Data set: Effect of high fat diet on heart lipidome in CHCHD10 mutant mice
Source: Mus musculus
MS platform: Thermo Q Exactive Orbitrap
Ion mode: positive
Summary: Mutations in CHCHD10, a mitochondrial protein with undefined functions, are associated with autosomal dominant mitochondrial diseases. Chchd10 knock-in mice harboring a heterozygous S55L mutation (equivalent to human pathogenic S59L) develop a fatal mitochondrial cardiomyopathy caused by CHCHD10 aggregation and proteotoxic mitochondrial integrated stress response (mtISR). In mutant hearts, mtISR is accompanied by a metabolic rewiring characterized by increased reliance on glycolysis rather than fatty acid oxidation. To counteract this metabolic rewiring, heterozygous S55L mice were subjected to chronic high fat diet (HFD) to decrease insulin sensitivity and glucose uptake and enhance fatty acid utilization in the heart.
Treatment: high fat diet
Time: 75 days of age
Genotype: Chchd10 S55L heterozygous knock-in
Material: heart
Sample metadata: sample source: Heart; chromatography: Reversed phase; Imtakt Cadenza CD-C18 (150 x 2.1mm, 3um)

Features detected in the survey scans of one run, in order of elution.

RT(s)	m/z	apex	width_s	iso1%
905	840.5477	2.7e5	9	-
905	894.4533	2.4e5	12	-
906	832.4829	2.0e6	14	54
906	802.5337	2.0e6	13	51
906	464.4450	1.7e6	11	49
906	626.2136	1.1e6	16	49
906	482.4555	7.7e5	12	-
906	483.4598	4.2e5	12	34
906	788.4446	2.6e5	12	-
906	900.4679	2.6e5	9	-
906	648.5046	2.1e5	9	-
906	952.4417	1.9e5	12	-
907	792.5152	1.6e6	13	53
907	721.5836	1.4e6	15	47
907	504.4374	1.2e6	12	40
907	366.3720	9.2e5	11	22
907	917.4604	5.7e5	14	55
907	814.4960	5.2e5	12	-
907	727.5127	4.3e5	13	42
907	599.5018	4.3e5	13	54
907	743.5652	3.6e5	11	46
907	520.4113	3.5e5	12	-
907	692.5205	3.1e5	11	49
907	521.4155	2.1e5	11	-
909	711.5392	3.0e6	12	42
909	760.5134	4.2e5	15	47
909	796.5155	2.6e5	14	37
909	930.4575	2.1e5	9	-
911	834.5254	5.1e5	15	-
911	666.5294	2.3e5	13	49
912	815.5021	2.3e5	12	-
915	760.4824	8.2e5	8	49
915	638.4976	5.3e5	19	53
915	643.4528	2.6e5	14	-
916	790.5702	8.2e5	22	49
916	824.5748	2.5e5	7	-
917	738.5049	3.4e6	12	44
917	810.6000	6.1e5	12	56
917	340.3563	2.6e5	9	-
917	888.7101	2.2e5	8	-
918	856.5820	2.7e6	15	58
918	447.3456	4.2e5	11	-
918	902.5238	4.1e5	15	-
918	991.4835	2.8e5	7	-
918	1087.6817	2.6e5	11	-
919	889.5259	3.6e6	17	55
919	905.5025	8.3e5	16	59
919	862.5064	5.8e5	15	72
919	991.6346	4.4e5	13	-
919	941.5361	4.3e5	10	-
919	802.0433	3.0e5	12	-
919	760.5823	2.9e5	5	-
919	536.1644	2.5e5	27	-
920	814.5719	3.4e6	13	50
920	872.5350	1.9e6	14	45
920	805.0495	1.3e6	13	-
920	738.5399	5.4e5	12	52
920	934.5046	3.5e5	12	-
920	640.5851	2.2e5	13	-
922	786.5262	6.6e5	12	55
922	862.5532	4.2e5	16	62
923	569.5398	1.1e6	13	-
923	840.6208	1.1e6	16	-
923	1195.8306	4.3e5	7	86
923	801.5417	3.0e5	10	-
923	808.5066	2.7e5	13	-
924	868.5284	1.2e6	14	49
924	866.5206	7.0e5	9	65
924	937.6747	6.3e5	13	79
924	410.7607	3.3e5	10	-
925	846.5970	6.5e5	12	-
925	793.5562	6.3e5	12	84
925	826.5976	6.1e5	21	55
925	704.5213	4.0e5	13	46
925	861.5438	3.9e5	13	-
925	875.6328	3.4e5	13	-
925	794.5062	3.1e5	6	-
925	940.5221	2.5e5	16	-
926	762.5059	1.1e6	12	63
926	841.6234	8.1e5	16	34
926	851.5505	5.6e5	13	-
926	883.5304	4.7e5	14	-
926	924.5036	3.2e5	19	-
926	884.4930	3.0e5	9	-
927	875.5424	7.0e5	16	33
927	791.5343	2.9e5	11	-
927	688.4888	2.8e5	12	-
928	882.5978	2.4e6	13	56
928	601.5180	1.1e6	23	-
928	715.5736	7.8e5	13	44
928	835.5904	5.8e5	9	-
928	991.4843	3.1e5	5	-
928	718.5372	3.1e5	34	-
928	959.5144	3.0e5	19	-
928	825.5411	2.1e5	8	-
931	747.5154	2.5e6	12	45
931	724.6289	3.6e5	12	51
931	468.5130	1.9e5	14	-
931	884.5325	1.9e5	13	-
932	576.4654	1.6e6	20	43
932	791.4784	1.3e6	12	52
932	785.4670	7.3e5	14	47
932	1046.6579	3.8e5	13	48
932	876.4548	2.8e5	9	41
933	741.5500	1.8e6	14	40
933	720.4954	9.7e5	13	49
933	618.5108	7.3e5	21	44
933	590.4818	2.4e5	18	-
933	807.4543	2.0e5	9	-
934	553.3884	2.8e6	19	37
934	569.3623	7.7e5	21	36
934	904.5865	7.0e5	12	45
934	627.5334	5.5e5	13	42
934	589.4599	4.2e5	18	27
934	887.5600	2.9e5	14	63
934	742.4766	2.6e5	12	44
934	757.5258	2.5e5	14	46
936	632.5269	9.9e5	19	45
936	1197.7443	7.2e5	13	32
936	1167.7012	4.1e5	15	90
936	909.5446	3.8e5	13	65
936	604.4961	3.3e5	21	42
936	1024.6748	2.1e5	13	53
936	917.5090	1.9e5	11	44
937	575.4440	6.3e5	18	-
937	585.3576	3.4e5	18	38
937	794.5320	2.1e5	9	-
938	613.5179	8.8e5	12	43
938	890.5730	8.7e5	13	52
938	895.5288	6.7e5	11	57
938	750.5039	2.8e5	13	53
938	773.5314	2.3e5	15	-
939	564.4280	9.1e5	20	41
939	569.3837	6.4e5	15	36
939	602.5205	5.6e5	21	24
940	794.5665	3.0e6	16	51
940	788.5567	1.5e6	14	51
940	728.6027	5.9e5	13	45
940	1163.7386	3.9e5	13	75
940	822.5973	3.2e5	15	42
940	810.5331	3.2e5	16	58
940	710.5915	2.8e5	14	-
940	836.5136	2.6e5	11	74
941	814.5357	1.4e6	13	53
941	795.5117	6.7e5	21	50
941	592.4596	5.5e5	18	43
941	548.5392	3.1e5	11	45
943	816.5875	2.0e6	13	53
943	890.6524	2.8e5	12	54
944	714.5056	1.6e6	13	43
944	808.4842	8.0e5	13	52
944	731.5408	5.7e5	19	-
944	623.5021	3.1e5	13	39
945	786.5020	4.9e6	12	47
945	754.5490	1.7e6	14	-
945	799.5169	1.5e6	14	49
945	802.4763	1.5e6	9	46
945	740.5574	1.1e6	12	-
945	880.5806	4.9e5	12	62
945	736.4863	3.9e5	11	-
945	657.2335	2.6e5	18	32
946	793.5063	1.0e6	13	77
946	821.4966	2.6e5	8	-
947	746.5110	7.3e5	12	-
947	826.5942	5.0e5	13	54
947	429.3717	3.7e5	26	-
947	815.4863	3.5e5	13	44
947	820.5809	3.3e5	13	-
947	884.4959	2.0e5	14	-
948	750.5621	3.2e5	11	36
950	339.2886	1.6e6	13	20
950	797.5281	1.2e6	11	54
950	776.5229	1.1e6	13	-
950	792.5743	1.0e6	11	51
950	775.5453	7.9e5	13	-
951	812.5145	7.5e5	9	-
951	819.5106	2.4e5	8	-
951	890.6353	2.1e5	5	-
951	934.5084	2.0e5	4	-
951	662.9456	2.0e5	29	57
951	747.5887	2.0e5	5	-
952	790.5363	3.5e6	10	61
952	776.5567	1.3e6	11	-
952	766.5715	1.0e6	9	55
952	939.5407	5.6e5	7	-
952	734.5754	4.4e5	8	-
953	870.5372	1.6e6	14	49
953	372.3182	8.8e5	589	-
953	865.6241	6.1e5	4	-
953	929.5026	5.7e5	5	-
953	836.5953	4.9e5	6	-
953	836.5421	4.7e5	6	73
953	611.5387	2.3e5	6	-
954	913.5254	3.9e6	8	53
954	738.5040	1.1e6	10	-
954	745.5855	1.0e6	9	-
954	886.5066	6.5e5	3	-
954	841.5562	6.5e5	5	-
954	447.1157	6.0e5	15	-
955	896.5322	1.7e6	23	65
